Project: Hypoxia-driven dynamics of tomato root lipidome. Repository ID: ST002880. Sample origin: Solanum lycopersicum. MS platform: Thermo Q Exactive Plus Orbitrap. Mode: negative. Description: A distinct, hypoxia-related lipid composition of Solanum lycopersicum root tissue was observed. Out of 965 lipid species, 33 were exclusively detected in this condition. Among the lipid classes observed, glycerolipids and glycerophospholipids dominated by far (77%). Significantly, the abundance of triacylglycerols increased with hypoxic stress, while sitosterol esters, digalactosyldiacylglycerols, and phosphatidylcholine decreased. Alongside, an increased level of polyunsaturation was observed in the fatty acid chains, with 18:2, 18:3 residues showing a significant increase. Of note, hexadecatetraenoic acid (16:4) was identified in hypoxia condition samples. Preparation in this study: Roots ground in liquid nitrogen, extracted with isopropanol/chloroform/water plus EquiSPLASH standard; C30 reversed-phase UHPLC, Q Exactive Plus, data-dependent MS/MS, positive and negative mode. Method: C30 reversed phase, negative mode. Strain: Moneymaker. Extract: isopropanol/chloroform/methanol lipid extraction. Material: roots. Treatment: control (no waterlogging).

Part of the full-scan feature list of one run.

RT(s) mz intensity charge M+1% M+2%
112 474.2628 4.4e5 - - -
112 115.8786 2.6e5 - - -
112 128.9273 1.8e5 - - -
112 144.9165 1.7e5 - - -
112 158.9675 1.5e5 - - -
112 115.9249 1.1e5 - - -
112 146.9377 1.1e5 - - -
112 504.2735 7.3e4 - - -
112 183.0112 6.9e4 - - -
112 190.8877 6.9e4 - - -
112 100.8988 6.2e4 - - -
112 281.1761 6.0e4 - - -
112 132.8720 5.8e4 - - -
112 112.9976 5.5e4 - - -
113 130.9278 6.4e5 - - -
113 160.9174 3.2e5 - - -
113 115.9610 1.6e5 - - -
113 144.8654 1.5e5 - - -
113 158.9089 1.3e5 - - -
113 112.9802 1.0e5 - - -
113 132.8733 7.5e4 - - -
113 352.0933 6.5e4 - - -
113 327.1907 5.6e4 - - -
115 102.9306 2.9e5 - - -
115 312.9710 1.6e5 - - -
115 158.9683 1.3e5 - - -
115 327.1803 1.0e5 - - -
115 362.9707 9.0e4 - - -
115 143.9357 7.5e4 - - -
116 358.9766 2.3e5 1 21 -
116 160.9782 2.3e5 - - -
116 115.9228 2.1e5 - - -
116 159.0390 1.2e5 - - -
116 132.9714 8.1e4 - - -
116 100.9648 6.0e4 - - -
116 346.1451 5.3e4 - - -
118 131.9144 4.3e5 - - -
118 144.9785 1.4e5 - - -
118 158.9108 6.3e4 - - -
118 106.0396 5.5e4 - - -
120 144.9283 1.7e5 - - -
120 132.9274 6.7e4 - - -
121 144.8669 1.1e5 - - -
124 389.2700 1.4e5 1 30 -
126 174.9255 9.0e4 - - -
126 507.2728 8.2e4 - - -
129 490.7861 7.3e4 - - -
129 195.9305 7.2e4 - - -
131 113.0231 1.5e5 - - -
131 559.3128 7.5e4 - - -
132 305.2158 4.1e5 - - -
132 287.9037 1.4e5 1 21 -
132 388.2706 8.1e4 - - -
132 666.0602 5.8e4 - - -
134 373.1693 6.2e4 - - -
135 526.3153 3.1e5 1 33 -
135 151.9878 1.7e5 - - -
135 129.9352 7.8e4 - - -
135 147.9260 7.5e4 - - -
135 251.1481 6.8e4 - - -
135 450.2628 6.4e4 - - -
137 306.2193 8.6e4 - - -
140 163.9209 9.1e4 - - -
140 529.3031 5.7e4 - - -
143 250.1448 3.4e5 - - -
143 438.2628 3.1e5 1 23 -
143 116.8861 9.1e4 - - -
143 103.9299 6.6e4 - - -
143 115.9266 5.4e4 - - -
145 144.9796 1.1e5 - - -
148 119.9307 9.6e4 - - -
148 496.2685 7.3e4 - - -
150 571.2891 5.2e5 1 28 -
150 130.9278 4.5e5 - - -
150 116.9688 8.3e4 - - -
151 383.1867 2.4e5 1 24 -
151 115.9607 1.6e5 - - -
155 201.1127 1.4e5 - - -
155 197.8074 1.2e5 - - -
155 195.8102 1.1e5 - - -
155 319.8171 7.6e4 - - -
155 443.8231 5.6e4 - - -
155 153.8675 5.5e4 - - -
155 100.9289 5.4e4 - - -
156 132.8990 9.5e4 - - -
156 295.8669 7.5e4 1 33 -
156 234.8196 6.1e4 - - -
156 112.9977 5.5e4 - - -
158 330.2651 6.2e4 - - -
158 181.8886 5.4e4 - - -
159 376.2707 3.9e5 1 23 -
159 444.2580 7.3e4 - - -
161 217.8535 1.4e5 - - -
161 269.2124 7.5e4 - - -
163 115.8782 1.7e5 - - -
163 548.2997 9.2e4 - - -
164 115.9154 1.9e5 - - -
167 319.2313 1.9e5 - - -
167 144.9169 1.3e5 - - -
169 483.2730 2.8e5 1 25 -
169 115.9605 1.7e5 - - -
169 561.3281 8.1e4 - - -
170 337.2058 2.0e5 1 23 -
170 148.9379 1.4e5 - - -
170 578.3465 9.1e4 - - -
170 443.3493 5.8e4 - - -
172 100.9245 6.1e5 - - -
172 215.8455 1.5e5 - - -
172 480.2733 1.1e5 1 34 -
172 116.9311 8.7e4 - - -
174 344.0934 1.5e5 1 20 -
174 328.0988 6.1e4 - - -
175 299.0957 1.4e5 - - -
178 585.3049 2.4e5 1 26 -
178 433.2362 1.1e5 1 30 -
178 214.8589 7.6e4 - - -
180 112.9461 6.2e4 - - -
182 241.9135 1.1e5 - - -
183 480.3094 5.5e4 - - -
185 115.9155 1.8e5 - - -
185 699.3816 1.1e5 1 38 -
185 807.4024 6.0e4 1 70 -
186 115.8787 1.9e5 - - -
186 116.8863 9.7e4 - - -
186 132.8727 5.4e4 - - -
188 115.9154 2.2e5 - - -
188 513.3325 1.0e5 1 28 -
190 116.9237 1.2e5 - - -
190 116.9313 9.9e4 - - -
191 106.0396 7.1e4 - - -
191 158.9818 6.9e4 - - -
193 101.9400 3.2e5 - - -
193 112.9801 7.8e4 - - -
193 158.9676 7.8e4 - - -
194 381.2318 1.2e5 - - -
194 144.8658 1.2e5 - - -
194 112.9452 8.5e4 - - -
194 468.3696 6.3e4 - - -
194 144.9305 5.5e4 - - -
197 432.2968 7.2e4 - - -
199 115.9152 2.0e5 - - -
199 401.8809 8.8e4 1 39 -
200 572.3842 2.0e5 - - -
200 566.3465 1.3e5 1 37 -
200 207.0506 1.0e5 - - -
202 497.2888 1.5e5 1 27 -
202 113.0231 1.5e5 - - -
202 159.0386 6.2e4 - - -
202 299.2018 5.8e4 - - -
202 132.9717 5.6e4 - - -
203 444.1247 1.4e5 1 38 -
203 399.1270 8.3e4 - - -
203 112.9804 7.4e4 - - -
205 144.9169 1.3e5 - - -
207 101.9400 3.4e5 - - -
207 146.9301 1.6e5 - - -
207 116.9237 1.3e5 - - -
207 305.8969 9.0e4 - - -
207 494.2893 6.5e4 - - -
207 191.9246 5.5e4 - - -
208 484.3318 4.8e5 - - -
208 557.3589 2.0e5 1 39 -
208 478.2939 1.5e5 - - -
208 425.2583 1.0e5 - - -
208 971.6830 8.2e4 - - -
208 634.2669 7.9e4 - - -
208 245.8488 7.7e4 - - -
210 176.9123 6.9e4 - - -
210 112.9977 6.2e4 - - -
211 219.2818 1.9e5 1 18 -
211 279.0724 6.1e4 - - -
213 136.8905 5.7e5 - - -
213 135.8936 2.0e5 - - -
213 115.9152 1.9e5 - - -
213 197.8072 1.9e5 - - -
213 179.8915 1.8e5 - - -
213 163.8964 1.8e5 - - -
213 195.8103 1.8e5 - - -
213 321.8144 1.7e5 - - -
213 295.2279 1.4e5 - - -
213 201.1126 1.3e5 - - -
213 277.8748 1.3e5 - - -
213 132.8990 1.2e5 - - -
213 199.8043 1.1e5 - - -
213 234.8197 9.8e4 - - -
213 207.8362 9.1e4 - - -
213 170.8324 6.1e4 - - -
213 188.1002 6.0e4 - - -
213 198.8561 5.4e4 - - -
213 215.8681 5.4e4 - - -
213 153.8676 5.3e4 - - -
215 524.2995 3.2e5 1 26 -
215 295.8670 1.4e5 - - -
215 821.4184 1.0e5 1 75 -
215 137.8907 9.0e4 - - -
215 323.8113 6.2e4 - - -
215 279.8720 5.5e4 - - -
215 144.9310 5.5e4 - - -
216 219.0673 1.8e5 1 20 -
216 219.2777 1.7e5 - - -
216 409.2363 1.3e5 - - -
216 580.3620 9.5e4 - - -
216 713.3968 6.6e4 - - -
216 469.2838 5.3e4 - - -
218 339.2331 1.1e5 1 26 -
218 211.0971 8.6e4 - - -
218 112.9978 8.2e4 - - -
218 193.9310 7.8e4 - - -
218 187.1332 6.5e4 - - -
218 718.4306 5.4e4 - - -
218 163.0391 5.3e4 - - -
219 219.1662 1.8e5 - - -
219 135.9013 7.9e4 - - -
219 219.1576 6.0e4 - - -
219 445.8206 5.9e4 - - -
221 293.8699 3.2e5 1 27 -
221 319.8174 1.6e5 - - -
221 205.8390 1.3e5 - - -
221 181.8886 6.7e4 - - -
221 165.8936 6.4e4 - - -
223 117.9238 2.5e5 - - -
223 187.8881 5.3e4 - - -
224 200.8511 3.9e5 - - -
224 257.9086 3.8e5 - - -
226 144.9170 1.3e5 - - -
226 112.9802 6.9e4 - - -
226 112.9978 5.3e4 - - -
227 201.8488 9.7e4 - - -
227 116.8866 8.6e4 - - -
227 102.9402 5.7e4 - - -
229 244.8486 2.6e5 - - -
229 289.8466 7.7e4 - - -
229 300.7843 7.0e4 - - -
229 132.8726 5.4e4 - - -
230 372.8865 5.6e4 - - -
232 180.9727 1.7e5 - - -
235 358.8262 6.8e4 - - -
237 537.3282 1.0e5 1 42 -
237 158.9812 5.6e4 - - -
238 113.0231 1.3e5 - - -
238 419.8752 1.1e5 - - -
238 144.9797 1.1e5 - - -
238 116.9690 7.3e4 - - -
240 216.8534 5.7e5 - - -
240 100.9246 5.5e5 - - -
241 218.8490 6.1e4 - - -
246 112.9810 5.3e4 - - -
248 112.9802 8.3e4 - - -
248 158.9675 7.7e4 - - -
249 100.9246 5.9e5 - - -
249 115.9154 1.9e5 - - -
249 144.9166 1.2e5 - - -
249 300.7765 5.4e4 - - -
251 130.9278 4.0e5 - - -
251 304.8986 3.2e5 - - -
251 112.9462 6.6e4 - - -
251 793.4227 5.5e4 - - -
252 404.3020 2.0e5 1 33 -
252 115.8798 1.5e5 - - -
252 144.8672 7.9e4 - - -
253 299.7764 1.4e5 - - -
253 835.4340 1.3e5 1 43 -
253 144.9794 1.0e5 - - -
253 158.9813 6.1e4 - - -
255 319.8171 1.5e5 - - -
255 321.8143 9.1e4 - - -
255 205.8392 7.5e4 - - -
258 538.3153 7.6e4 - - -
260 422.1405 2.0e5 1 35 -
260 377.1427 1.4e5 1 24 -
264 271.2281 2.5e5 1 17 -
264 372.1248 1.3e5 - - -
264 144.9170 1.2e5 - - -
265 144.9782 1.0e5 - - -
265 116.9235 9.6e4 - - -
265 112.9978 6.5e4 - - -
270 112.9801 7.4e4 - - -
271 213.9181 2.3e5 - - -
274 131.9145 3.3e5 - - -
275 144.9166 1.2e5 - - -
275 111.0074 6.5e4 - - -
277 101.9400 2.6e5 - - -
277 737.3970 1.2e5 1 43 -
277 116.8858 9.1e4 - - -
278 430.3173 1.2e5 - - -
278 327.1270 1.0e5 - - -
278 158.9811 5.7e4 - - -
280 115.9153 2.2e5 - - -
280 112.9802 8.7e4 - - -
280 551.3438 6.8e4 - - -
281 134.9206 2.5e5 - - -
281 127.0389 8.3e4 - - -
281 193.9307 8.1e4 - - -
286 100.9245 6.0e5 - - -
287 371.8859 1.8e5 - - -
290 146.9378 1.0e5 - - -
293 115.8799 1.1e5 - - -
293 116.8871 6.0e4 - - -
293 849.4490 5.5e4 1 78 -
296 568.3620 1.7e5 1 39 -
296 144.8670 7.2e4 - - -
298 112.9801 6.8e4 - - -
299 130.9277 4.1e5 - - -
300 335.9123 1.3e5 - - -
300 144.9166 1.3e5 - - -
303 301.9041 1.4e5 - - -
303 118.9313 1.2e5 - - -
303 228.9055 1.0e5 - - -
303 132.8732 5.3e4 - - -
307 113.0231 1.3e5 - - -
307 144.9796 1.0e5 - - -
307 116.9687 8.4e4 - - -
309 480.3098 1.9e5 1 31 -
309 285.2437 6.5e4 - - -
310 158.9670 9.9e4 - - -
312 115.9153 2.0e5 - - -
313 112.9977 5.5e4 - - -
315 115.8785 2.2e5 - - -
315 144.9283 1.5e5 - - -
315 144.8653 1.3e5 - - -
315 132.8721 6.7e4 - - -
316 115.9607 1.7e5 - - -
316 159.0407 9.3e4 - - -
317 101.9227 1.9e5 - - -
319 112.9800 1.0e5 - - -
320 226.9782 2.8e5 - - -
320 112.9450 1.2e5 - - -
320 539.1355 9.0e4 - - -
320 132.9274 5.9e4 - - -
322 158.9088 1.4e5 - - -
322 779.4076 1.2e5 1 38 -
326 130.9278 4.6e5 - - -
326 115.9154 2.0e5 - - -
326 113.0230 2.0e5 - - -
326 144.9780 1.1e5 - - -
328 134.9206 2.6e5 - - -
328 115.9593 2.0e5 - - -
328 116.9237 1.6e5 - - -
328 158.9691 1.6e5 - - -
328 112.9810 1.4e5 - - -
328 115.9077 5.8e4 - - -
328 377.1641 5.5e4 - - -
329 158.9674 1.9e5 - - -
329 159.0389 1.6e5 - - -
329 375.2754 1.3e5 - - -
329 112.9802 1.2e5 - - -
329 349.2420 1.1e5 - - -
329 383.2594 8.2e4 - - -
329 428.1874 6.2e4 - - -
329 498.9702 5.8e4 - - -
331 265.1445 2.1e5 - - -
331 158.9679 1.7e5 - - -
331 176.9125 8.2e4 - - -
332 279.2332 2.6e5 1 21 -
332 144.9586 1.1e5 - - -
332 395.1534 7.5e4 - - -
332 429.1953 6.6e4 - - -
332 195.9304 5.9e4 - - -
334 339.2331 3.4e5 1 26 -
334 158.9814 1.7e5 - - -
334 158.9111 1.3e5 - - -
334 159.0407 1.3e5 - - -
334 148.9380 1.3e5 - - -
334 158.9800 1.1e5 - - -
334 112.9461 1.1e5 - - -
334 325.2386 9.5e4 - - -
334 248.9604 6.7e4 - - -
334 612.9477 6.4e4 - - -
334 422.1619 5.8e4 - - -
334 112.9978 5.5e4 - - -
335 538.1333 1.8e5 - - -
335 408.1613 5.7e4 - - -
335 280.8984 5.6e4 - - -
338 313.2387 1.4e5 - - -
340 115.9602 1.9e5 - - -
340 341.1427 8.2e4 - - -
342 386.1406 8.1e4 - - -
346 408.3350 7.6e4 - - -
346 159.9818 6.3e4 - - -
347 130.9278 4.5e5 - - -
349 115.9152 2.1e5 - - -
349 115.9158 1.8e5 - - -
349 341.2699 5.6e4 - - -
351 358.8263 7.7e4 - - -
351 245.8488 6.3e4 - - -
353 101.9400 2.4e5 - - -
353 244.8486 2.3e5 - - -
353 183.9336 7.1e4 - - -
356 197.8559 2.1e5 - - -
356 116.9691 6.7e4 - - -
356 289.8466 6.4e4 - - -
359 119.9307 8.8e4 - - -
359 214.9088 8.6e4 - - -
359 163.8964 6.1e4 - - -
363 112.9978 8.2e4 - - -
366 228.8535 1.3e5 - - -
366 665.3581 8.6e4 - - -
368 100.9246 5.6e5 - - -
369 115.8783 1.7e5 - - -
369 144.9169 1.3e5 - - -
